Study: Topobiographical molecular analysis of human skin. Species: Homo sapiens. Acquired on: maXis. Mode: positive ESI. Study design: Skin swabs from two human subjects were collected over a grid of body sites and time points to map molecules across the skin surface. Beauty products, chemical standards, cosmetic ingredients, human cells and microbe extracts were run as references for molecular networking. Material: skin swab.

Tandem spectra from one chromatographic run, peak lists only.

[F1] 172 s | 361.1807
```text
<105.0336, 55>;
<106.0364, 9>;
<137.0592, 7>;
<161.0625, 8>;
<163.0746, 100>;
<164.0775, 11>;
<165.0744, 12>;
<167.0734, 10>;
<181.0861, 9>;
<189.0901, 8>;
<194.0715, 7>;
<199.1820, 8>;
<200.1834, 13>;
<205.0618, 7>;
<245.1920, 10>;
<285.1134, 11>;
<313.1461, 9>;
<317.1352, 8>
```

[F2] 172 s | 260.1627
```text
<105.0438, 35>;
<125.0958, 57>;
<127.1096, 31>;
<133.0463, 31>;
<158.0477, 32>;
<160.0611, 97>;
<161.0562, 33>;
<163.8952, 31>;
<188.0606, 61>;
<196.0932, 31>;
<212.0913, 32>;
<214.1406, 31>;
<215.1077, 33>;
<224.1032, 47>;
<227.1288, 100>;
<227.1629, 36>;
<245.1367, 78>;
<258.1668, 72>
```

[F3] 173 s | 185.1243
```text
<97.0620, 39>;
<97.9648, 31>;
<105.0724, 35>;
<123.0492, 43>;
<123.0813, 33>;
<125.0401, 37>;
<127.0066, 37>;
<127.0774, 39>;
<137.0972, 37>;
<139.1091, 35>;
<150.0963, 39>;
<151.0668, 100>;
<151.1065, 41>;
<152.0710, 46>;
<160.0790, 50>;
<165.0925, 35>;
<167.1045, 50>;
<183.1201, 41>
```

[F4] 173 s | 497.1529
```text
<112.0912, 10>;
<140.0464, 16>;
<167.0698, 16>;
<181.0496, 100>;
<198.9886, 10>;
<199.0610, 21>;
<201.1231, 10>;
<267.1558, 10>;
<279.1312, 13>;
<325.0229, 10>;
<325.0793, 13>;
<337.1041, 55>;
<338.1124, 22>;
<343.1038, 22>;
<344.0979, 14>;
<367.1237, 10>;
<395.4344, 10>;
<495.1847, 17>
```

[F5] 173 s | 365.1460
```text
<107.0381, 83>;
<110.0752, 79>;
<123.0426, 79>;
<131.0380, 83>;
<144.0584, 93>;
<163.1375, 86>;
<167.0710, 86>;
<170.1004, 79>;
<185.1194, 90>;
<211.0386, 83>;
<221.0880, 83>;
<224.1271, 100>;
<258.1026, 83>;
<260.1383, 79>;
<268.1296, 90>;
<298.0753, 79>;
<309.7075, 93>;
<360.8116, 79>
```

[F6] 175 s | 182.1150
```text
<107.0705, 10>;
<154.0744, 5>;
<163.1331, 100>;
<164.1365, 9>
```

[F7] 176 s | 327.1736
```text
<105.0683, 6>;
<107.0705, 36>;
<131.0468, 10>;
<133.0632, 8>;
<137.0579, 13>;
<163.0759, 8>;
<163.1331, 100>;
<164.1305, 8>;
<189.0782, 6>;
<207.1057, 8>;
<209.0934, 6>;
<211.1716, 9>;
<246.0944, 6>;
<275.1920, 8>;
<285.2695, 10>;
<295.1265, 10>;
<309.1758, 8>;
<325.1997, 12>
```

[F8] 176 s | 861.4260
```text
<115.0428, 53>;
<136.0748, 53>;
<185.1600, 57>;
<226.1230, 80>;
<293.0470, 55>;
<293.1355, 78>;
<309.1449, 100>;
<599.2689, 65>;
<601.1742, 55>;
<680.2709, 55>;
<733.3085, 59>;
<775.7092, 88>;
<780.8680, 61>;
<822.7856, 69>;
<846.0959, 67>;
<846.7323, 55>;
<856.9054, 57>;
<857.2780, 61>
```

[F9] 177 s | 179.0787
```text
<76.8944, 7>;
<101.0983, 11>;
<105.0724, 15>;
<107.0488, 7>;
<107.0706, 50>;
<110.0459, 7>;
<115.0565, 11>;
<118.0419, 15>;
<119.0472, 14>;
<133.0645, 13>;
<134.9359, 7>;
<147.0441, 100>;
<148.0459, 20>;
<149.0465, 10>;
<161.0602, 73>;
<162.0637, 10>;
<163.1321, 70>;
<164.1351, 7>
```

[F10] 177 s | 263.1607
```text
<97.0992, 8>;
<107.0846, 10>;
<125.0953, 41>;
<143.1075, 11>;
<153.0914, 10>;
<171.1004, 50>;
<172.1016, 17>;
<182.1067, 8>;
<189.1121, 43>;
<190.1162, 8>;
<209.1536, 16>;
<217.0514, 8>;
<227.1272, 100>;
<227.1605, 14>;
<228.1315, 19>;
<245.1385, 70>;
<246.1391, 16>;
<261.1261, 8>
```

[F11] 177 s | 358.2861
```text
<105.0334, 5>;
<163.0746, 15>;
<199.1800, 100>;
<200.1814, 23>;
<227.1754, 67>;
<228.1780, 11>;
<245.1856, 25>
```

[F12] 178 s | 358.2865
```text
<105.0323, 12>;
<163.0760, 25>;
<199.1810, 100>;
<200.1835, 22>;
<227.1750, 65>;
<228.1763, 12>;
<245.1860, 12>
```

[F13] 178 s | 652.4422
```text
<133.0882, 18>;
<177.1151, 41>;
<221.1393, 16>;
<309.1813, 20>;
<309.1898, 16>;
<337.1045, 95>;
<338.1048, 31>;
<353.2209, 17>;
<393.1919, 19>;
<490.2785, 15>;
<497.2993, 14>;
<590.2998, 17>;
<599.2151, 15>;
<635.3833, 100>;
<636.3923, 26>;
<637.3979, 14>;
<650.2792, 14>;
<650.7165, 14>
```

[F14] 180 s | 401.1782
```text
<156.0576, 35>;
<167.0698, 55>;
<168.0711, 21>;
<202.0786, 18>;
<205.0838, 19>;
<208.0517, 31>;
<217.0860, 70>;
<218.0902, 24>;
<239.0870, 16>;
<247.0930, 26>;
<291.0997, 19>;
<330.1078, 46>;
<331.1158, 42>;
<351.1227, 49>;
<352.1249, 27>;
<371.1528, 22>;
<383.1476, 100>;
<384.1510, 26>
```

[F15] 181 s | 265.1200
```text
<102.0470, 10>;
<115.0541, 22>;
<117.0691, 7>;
<128.0606, 10>;
<145.0651, 17>;
<147.0450, 13>;
<155.0589, 8>;
<173.0595, 68>;
<174.0640, 8>;
<190.0621, 21>;
<191.1068, 7>;
<203.0691, 15>;
<205.0865, 100>;
<206.0892, 8>;
<209.1194, 15>;
<217.0864, 33>;
<219.1059, 8>;
<235.0967, 11>
```

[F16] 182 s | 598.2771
```text
<145.0616, 12>;
<173.0605, 22>;
<180.0901, 11>;
<190.0614, 18>;
<205.0860, 41>;
<213.0804, 12>;
<217.0840, 10>;
<235.0939, 20>;
<248.0785, 10>;
<265.1068, 100>;
<266.1086, 16>;
<276.0698, 10>;
<315.0811, 10>;
<330.1062, 12>;
<371.1443, 17>;
<401.1590, 48>;
<402.1629, 15>;
<415.1642, 12>
```

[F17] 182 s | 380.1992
```text
<120.0801, 10>;
<125.0949, 10>;
<149.0616, 15>;
<150.0674, 8>;
<171.1012, 33>;
<172.1027, 22>;
<173.1845, 6>;
<189.1085, 21>;
<190.1110, 7>;
<211.0927, 12>;
<247.1410, 13>;
<248.1377, 100>;
<249.1383, 11>;
<266.1210, 6>;
<269.2212, 7>;
<285.1007, 8>;
<319.1474, 6>;
<378.2198, 6>
```

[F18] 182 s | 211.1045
```text
<94.0070, 23>;
<105.0327, 60>;
<109.0992, 22>;
<135.0816, 40>;
<147.0507, 25>;
<149.0592, 100>;
<151.1146, 25>;
<153.0136, 25>;
<153.0887, 70>;
<167.0692, 34>;
<170.0690, 23>;
<171.1000, 23>;
<174.1068, 24>;
<175.1113, 43>;
<177.0567, 44>;
<178.0724, 23>;
<180.0813, 24>;
<209.1161, 30>
```

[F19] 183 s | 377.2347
```text
<125.0962, 13>;
<171.1018, 100>;
<172.1048, 10>;
<189.1122, 63>;
<190.1147, 5>
```

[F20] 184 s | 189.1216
```text
<97.1014, 20>;
<107.0853, 10>;
<125.0962, 100>;
<126.1003, 13>;
<133.1013, 5>;
<135.0810, 4>;
<143.1062, 8>;
<153.0906, 8>;
<171.1014, 60>;
<172.1057, 9>
```

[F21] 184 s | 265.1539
```text
<105.0702, 27>;
<109.1030, 13>;
<115.0535, 43>;
<133.0966, 13>;
<135.0805, 13>;
<139.0761, 13>;
<139.1125, 13>;
<141.0882, 17>;
<145.0638, 28>;
<173.0595, 46>;
<190.0636, 17>;
<191.1101, 17>;
<205.0849, 64>;
<209.1157, 100>;
<210.1222, 19>;
<217.0844, 36>;
<249.1133, 14>;
<249.1487, 29>
```

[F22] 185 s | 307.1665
```text
<110.0744, 48>;
<113.0615, 52>;
<125.0956, 43>;
<135.0444, 50>;
<165.0221, 48>;
<169.1213, 48>;
<172.9909, 48>;
<179.1035, 57>;
<185.0840, 52>;
<195.0143, 46>;
<219.0534, 52>;
<225.1699, 48>;
<232.1089, 57>;
<237.1342, 48>;
<242.0988, 46>;
<247.0820, 83>;
<255.1305, 46>;
<305.1388, 100>
```

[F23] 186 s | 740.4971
```text
<95.0471, 43>;
<143.0720, 43>;
<160.0806, 55>;
<185.0553, 43>;
<210.0489, 45>;
<304.6784, 53>;
<318.1482, 45>;
<372.2003, 43>;
<438.2571, 58>;
<471.7410, 45>;
<476.0349, 43>;
<499.2121, 43>;
<517.5659, 53>;
<587.8216, 57>;
<659.3113, 47>;
<670.3494, 50>;
<723.4351, 100>;
<737.4057, 47>
```

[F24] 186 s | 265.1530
```text
<98.8865, 27>;
<103.0561, 23>;
<105.0703, 25>;
<132.0322, 24>;
<138.9871, 21>;
<173.0582, 21>;
<179.1035, 25>;
<186.0646, 21>;
<189.1240, 39>;
<201.1230, 21>;
<205.0838, 32>;
<205.1151, 26>;
<209.1163, 100>;
<221.0595, 22>;
<225.1133, 23>;
<246.0720, 25>;
<249.1444, 55>;
<250.1530, 22>
```

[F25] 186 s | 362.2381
```text
<105.0341, 32>;
<107.0483, 6>;
<124.0791, 7>;
<125.0911, 10>;
<131.0698, 7>;
<133.0871, 19>;
<149.0663, 6>;
<155.0959, 13>;
<159.0817, 7>;
<163.0753, 100>;
<164.0775, 23>;
<177.1125, 6>;
<199.1292, 7>;
<205.0816, 6>;
<259.0681, 7>;
<325.2029, 9>;
<327.2128, 8>;
<343.1543, 14>
```

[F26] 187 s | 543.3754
```text
<141.1012, 8>;
<157.1331, 19>;
<166.0868, 8>;
<185.1298, 24>;
<212.0935, 15>;
<228.1346, 23>;
<246.1447, 100>;
<247.1478, 11>;
<298.2107, 61>;
<299.2124, 9>;
<342.2010, 10>;
<359.2292, 97>;
<360.2295, 17>;
<412.2549, 44>;
<413.2393, 41>;
<525.3415, 17>;
<526.3234, 30>;
<527.3268, 9>
```

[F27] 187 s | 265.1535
```text
<99.0428, 56>;
<100.9915, 46>;
<125.0911, 54>;
<131.0447, 58>;
<142.9888, 50>;
<149.0951, 52>;
<153.0877, 58>;
<171.1131, 48>;
<190.1442, 48>;
<191.1073, 62>;
<203.1393, 100>;
<209.1166, 88>;
<219.2215, 50>;
<230.1772, 48>;
<246.1454, 50>;
<249.1497, 82>;
<250.1529, 56>;
<263.1191, 80>
```

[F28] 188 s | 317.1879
```text
<105.0324, 25>;
<107.0455, 11>;
<119.0849, 7>;
<122.0696, 8>;
<129.0493, 6>;
<131.0447, 7>;
<149.0599, 100>;
<150.0648, 9>;
<157.0860, 7>;
<168.0577, 6>;
<171.0949, 6>;
<184.1115, 7>;
<188.0661, 6>;
<215.0376, 6>;
<239.0887, 7>;
<273.1111, 11>;
<281.1791, 11>;
<313.0580, 7>
```

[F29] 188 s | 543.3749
```text
<120.0808, 12>;
<157.1331, 23>;
<166.0863, 17>;
<185.1278, 19>;
<212.0931, 22>;
<228.1368, 20>;
<246.1452, 78>;
<253.1910, 12>;
<298.2133, 53>;
<359.2274, 100>;
<360.2311, 15>;
<412.2545, 41>;
<413.2377, 42>;
<414.2466, 17>;
<498.3298, 22>;
<525.3387, 20>;
<526.3253, 43>;
<527.3243, 12>
```

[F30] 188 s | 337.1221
```text
<109.0719, 20>;
<110.0688, 17>;
<120.0808, 45>;
<159.0892, 20>;
<163.0815, 17>;
<169.1240, 18>;
<181.0754, 17>;
<192.1024, 39>;
<208.0307, 18>;
<215.0610, 21>;
<217.0835, 18>;
<239.1440, 18>;
<261.1685, 19>;
<289.1096, 20>;
<292.1658, 20>;
<318.0630, 18>;
<335.1882, 100>;
<335.2299, 23>
```
